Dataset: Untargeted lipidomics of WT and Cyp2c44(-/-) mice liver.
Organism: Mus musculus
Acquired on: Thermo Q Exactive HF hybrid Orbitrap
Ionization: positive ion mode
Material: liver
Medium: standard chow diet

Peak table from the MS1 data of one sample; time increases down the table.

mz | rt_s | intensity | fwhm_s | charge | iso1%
600.4616 | 478 | 1.4e6 | 7 | - | -
663.4169 | 478 | 1.4e6 | 3 | - | -
596.4873 | 478 | 9.5e5 | 7 | - | -
429.3719 | 479 | 7.7e6 | 4 | 1 | 30
1560.0940 | 479 | 7.2e6 | 3 | 1 | 97
470.3649 | 479 | 6.0e6 | 4 | 1 | 30
782.4993 | 479 | 5.2e6 | 3 | 1 | 47
1558.0783 | 479 | 3.7e6 | 3 | 1 | 81
686.1832 | 479 | 2.5e6 | 4 | 1 | 50
1582.0792 | 479 | 2.5e6 | 3 | - | -
788.6047 | 479 | 1.9e6 | 5 | 1 | 42
753.5675 | 479 | 1.4e6 | 4 | - | -
920.5859 | 479 | 1.3e6 | 4 | 1 | 45
803.5434 | 479 | 1.1e6 | 4 | - | -
347.2214 | 479 | 1.0e6 | 4 | - | -
885.5485 | 479 | 1.0e6 | 5 | - | -
622.5036 | 480 | 6.9e6 | 4 | - | -
201.1342 | 480 | 3.8e6 | 4 | - | -
201.1403 | 480 | 3.0e6 | 4 | - | -
826.5350 | 480 | 1.9e6 | 3 | - | -
201.3850 | 480 | 1.8e6 | 4 | - | -
201.3911 | 480 | 1.6e6 | 4 | - | -
805.6278 | 480 | 1.4e6 | 4 | - | -
524.4061 | 480 | 1.4e6 | 4 | - | -
630.4734 | 480 | 1.3e6 | 4 | - | -
626.5360 | 480 | 1.1e6 | 9 | 1 | 45
1567.0510 | 480 | 1.1e6 | 4 | - | -
716.5215 | 480 | 9.8e5 | 4 | - | -
766.5394 | 481 | 9.0e6 | 5 | 1 | 48
776.5809 | 481 | 4.4e6 | 6 | 1 | 54
846.6001 | 481 | 3.1e6 | 4 | - | -
500.4458 | 481 | 2.0e6 | 6 | 1 | 32
834.5288 | 481 | 1.9e6 | 5 | - | -
431.3507 | 481 | 1.7e6 | 4 | - | -
215.1791 | 481 | 1.6e6 | 6 | - | -
652.5508 | 481 | 1.4e6 | 8 | - | -
664.5143 | 481 | 1.4e6 | 8 | - | -
483.4179 | 481 | 1.4e6 | 4 | - | -
617.5146 | 481 | 1.1e6 | 8 | - | -
752.5218 | 481 | 1.0e6 | 5 | - | -
534.3697 | 482 | 3.1e6 | 7 | 1 | 32
599.5019 | 482 | 2.9e6 | 5 | 1 | 41
207.6383 | 482 | 8.6e6 | 5 | 2 | 16
844.5482 | 482 | 7.0e6 | 5 | 1 | 59
207.6446 | 482 | 5.9e6 | 5 | - | -
207.8890 | 482 | 4.5e6 | 5 | - | -
724.4693 | 482 | 3.5e6 | 5 | 1 | 50
207.8954 | 482 | 3.1e6 | 5 | - | -
852.5503 | 482 | 2.1e6 | 6 | 1 | 66
906.5979 | 482 | 1.7e6 | 4 | - | -
717.5567 | 482 | 1.4e6 | 5 | 1 | 52
337.2731 | 482 | 1.0e6 | 6 | - | -
517.3430 | 483 | 3.4e6 | 7 | 1 | 34
677.4315 | 483 | 2.2e6 | 4 | - | -
838.5395 | 483 | 2.1e6 | 4 | - | -
748.5482 | 483 | 1.9e6 | 5 | 1 | 33
626.4775 | 483 | 1.6e6 | 5 | - | -
838.5973 | 483 | 1.3e6 | 5 | - | -
736.4906 | 484 | 4.4e6 | 4 | - | -
1592.0651 | 484 | 4.2e6 | 4 | 1 | 99
840.5892 | 484 | 3.9e6 | 4 | 1 | 58
848.5432 | 484 | 3.6e6 | 3 | 1 | 53
623.5047 | 484 | 3.6e6 | 7 | - | -
926.5778 | 484 | 2.1e6 | 4 | 1 | 54
883.5347 | 484 | 1.6e6 | 4 | 1 | 59
650.5355 | 484 | 1.4e6 | 10 | 1 | 52
938.7453 | 485 | 8.1e6 | 4 | 1 | 65
802.5972 | 485 | 4.2e6 | 8 | 1 | 49
1524.0018 | 485 | 3.6e6 | 3 | - | -
478.3878 | 485 | 3.2e6 | 8 | 1 | 27
666.4939 | 485 | 2.8e6 | 7 | 1 | 40
624.5928 | 485 | 2.1e6 | 8 | 1 | 49
1566.0486 | 485 | 2.1e6 | 3 | 1 | 103
821.5891 | 485 | 1.4e6 | 9 | - | -
617.4414 | 485 | 1.0e6 | 7 | 1 | 39
1542.0490 | 486 | 3.8e6 | 6 | 1 | 97
1560.0968 | 486 | 3.4e6 | 4 | 1 | 84
592.4929 | 486 | 3.1e6 | 7 | 1 | 37
780.4706 | 486 | 2.6e6 | 4 | - | -
835.6011 | 486 | 2.5e6 | 5 | 1 | 24
721.4605 | 486 | 1.6e6 | 3 | - | -
811.5544 | 486 | 1.4e6 | 3 | - | -
1534.0805 | 486 | 1.2e6 | 3 | 1 | 93
678.5103 | 486 | 1.1e6 | 7 | - | -
573.4509 | 487 | 8.4e6 | 6 | 1 | 40
574.4826 | 487 | 7.1e6 | 4 | 1 | 45
704.5228 | 487 | 7.1e6 | 4 | 1 | 41
539.4446 | 487 | 6.5e6 | 6 | 1 | 42
823.5614 | 487 | 3.4e6 | 3 | - | -
521.4343 | 487 | 1.8e6 | 3 | 1 | 25
860.6086 | 487 | 1.5e6 | 4 | - | -
591.4807 | 487 | 1.4e6 | 5 | - | -
284.2086 | 487 | 1.4e6 | 6 | - | -
317.2107 | 487 | 1.3e6 | 5 | - | -
1590.0596 | 487 | 1.1e6 | 5 | - | -
583.4713 | 487 | 1.1e6 | 5 | 1 | 44
571.4350 | 488 | 7.3e6 | 4 | 1 | 38
1568.0626 | 488 | 2.8e6 | 9 | 1 | 110
347.1849 | 488 | 2.4e6 | 5 | 1 | 28
624.5150 | 488 | 2.1e6 | 7 | - | -
1573.1003 | 488 | 1.4e6 | 5 | - | -
1594.0801 | 488 | 6.8e6 | 4 | 1 | 84
790.5746 | 488 | 4.8e6 | 6 | - | -
742.5386 | 488 | 3.7e6 | 8 | 1 | 45
462.1456 | 488 | 2.5e6 | 6 | 1 | 37
866.5907 | 488 | 1.3e6 | 5 | - | -
512.4305 | 488 | 1.2e6 | 4 | - | -
839.5542 | 489 | 8.4e6 | 5 | 1 | 54
201.6381 | 489 | 5.5e6 | 5 | 2 | 14
852.6097 | 489 | 4.5e6 | 5 | 1 | 55
201.6442 | 489 | 4.5e6 | 5 | - | -
201.8889 | 489 | 2.9e6 | 5 | - | -
882.6002 | 489 | 2.7e6 | 5 | 1 | 66
201.8950 | 489 | 2.2e6 | 4 | - | -
1548.0930 | 489 | 2.2e6 | 4 | 1 | 78
865.5735 | 489 | 2.2e6 | 4 | - | -
300.9907 | 489 | 2.0e6 | 28 | - | -
606.5101 | 489 | 1.8e6 | 7 | 1 | 37
752.5237 | 489 | 1.1e6 | 4 | - | -
828.5536 | 489 | 9.3e5 | 5 | - | -
1510.0790 | 490 | 3.5e6 | 4 | 1 | 73
1487.0843 | 490 | 3.5e6 | 4 | - | -
764.5595 | 490 | 2.9e6 | 7 | 1 | 46
565.4627 | 490 | 1.1e6 | 7 | - | -
552.4622 | 490 | 1.0e6 | 5 | - | -
599.5027 | 492 | 9.5e6 | 5 | 1 | 41
859.5348 | 492 | 6.6e6 | 5 | 1 | 51
429.3715 | 492 | 5.0e6 | 5 | 1 | 33
848.5804 | 492 | 1.6e6 | 5 | - | -
814.5741 | 492 | 1.4e6 | 3 | - | -
594.5820 | 492 | 1.2e6 | 12 | - | -
811.6064 | 492 | 1.1e6 | 5 | - | -
569.4910 | 492 | 9.9e5 | 5 | - | -
475.3770 | 492 | 9.1e6 | 10 | 1 | 38
315.1951 | 492 | 8.4e6 | 5 | 1 | 19
267.2104 | 492 | 3.2e6 | 5 | 1 | 21
625.5203 | 492 | 3.0e6 | 7 | 1 | 42
1518.0485 | 492 | 2.3e6 | 7 | 1 | 88
885.5513 | 492 | 2.0e6 | 6 | 1 | 62
775.1717 | 492 | 1.3e6 | 5 | - | -
785.9932 | 492 | 1.3e6 | 5 | - | -
567.4770 | 492 | 1.1e6 | 6 | 1 | 37
825.5855 | 492 | 9.4e5 | 7 | - | -
858.5999 | 493 | 5.1e6 | 4 | 1 | 51
814.5380 | 493 | 4.1e6 | 5 | 1 | 51
1544.0627 | 493 | 3.3e6 | 7 | - | -
1520.0627 | 493 | 3.2e6 | 4 | 1 | 77
602.4774 | 493 | 2.2e6 | 7 | 1 | 40
816.5915 | 494 | 3.7e6 | 4 | 1 | 65
783.6407 | 494 | 2.1e6 | 4 | - | -
1371.0057 | 494 | 1.8e6 | 4 | 1 | 74
727.5786 | 494 | 1.0e6 | 4 | - | -
810.5276 | 495 | 6.5e6 | 3 | - | -
1550.1110 | 495 | 5.2e6 | 3 | - | -
704.5240 | 495 | 3.7e6 | 3 | - | -
776.5223 | 495 | 3.3e6 | 3 | 1 | 65
1547.0832 | 495 | 3.0e6 | 5 | - | -
1552.1220 | 495 | 2.5e6 | 4 | - | -
1577.1258 | 495 | 1.8e6 | 3 | - | -
628.4928 | 495 | 1.4e6 | 3 | - | -
1574.1115 | 496 | 2.8e6 | 4 | 1 | 94
852.5594 | 496 | 1.7e6 | 4 | 1 | 50
1556.0620 | 496 | 1.6e6 | 3 | - | -
1582.0854 | 496 | 9.7e5 | 4 | 1 | 65
806.6850 | 497 | 5.1e6 | 7 | 1 | 48
208.1420 | 497 | 1.4e6 | 7 | - | -
806.4287 | 498 | 2.9e6 | 5 | 1 | 52
201.6444 | 500 | 8.3e6 | 7 | - | -
201.8890 | 500 | 6.3e6 | 7 | - | -
1544.0638 | 500 | 4.5e6 | 4 | 1 | 82
201.8951 | 500 | 4.1e6 | 7 | - | -
1570.0803 | 500 | 4.0e6 | 8 | 1 | 106
208.1484 | 500 | 1.0e6 | 7 | 2 | 24
1550.1113 | 501 | 7.6e6 | 5 | 1 | 95
1576.1258 | 501 | 5.0e6 | 4 | 1 | 94
780.5534 | 501 | 4.3e6 | 4 | - | -
800.8909 | 501 | 3.9e6 | 6 | - | -
812.3108 | 501 | 3.3e6 | 6 | - | -
1520.0693 | 501 | 2.5e6 | 4 | 1 | 92
812.2626 | 501 | 2.0e6 | 4 | - | -
800.9383 | 501 | 2.0e6 | 4 | - | -
801.8841 | 501 | 1.9e6 | 6 | - | -
813.3246 | 501 | 1.8e6 | 6 | - | -
903.5771 | 501 | 1.2e6 | 3 | - | -
813.2761 | 501 | 1.1e6 | 4 | - | -
801.9316 | 501 | 9.9e5 | 6 | - | -
810.5284 | 502 | 9.1e6 | 3 | - | -
630.5096 | 502 | 7.4e6 | 4 | - | -
818.5688 | 502 | 7.2e6 | 3 | - | -
792.5916 | 502 | 6.1e6 | 4 | 1 | 50
285.2208 | 502 | 5.0e6 | 4 | - | -
766.5755 | 502 | 5.0e6 | 4 | 1 | 58
1522.0778 | 502 | 4.0e6 | 4 | - | -
878.5763 | 502 | 3.9e6 | 4 | - | -
539.4445 | 502 | 3.2e6 | 4 | 1 | 40
269.2260 | 502 | 2.3e6 | 4 | - | -
489.3926 | 502 | 2.2e6 | 6 | - | -
333.2057 | 502 | 2.2e6 | 4 | - | -
604.4936 | 502 | 2.1e6 | 3 | - | -
283.2052 | 502 | 1.9e6 | 3 | - | -
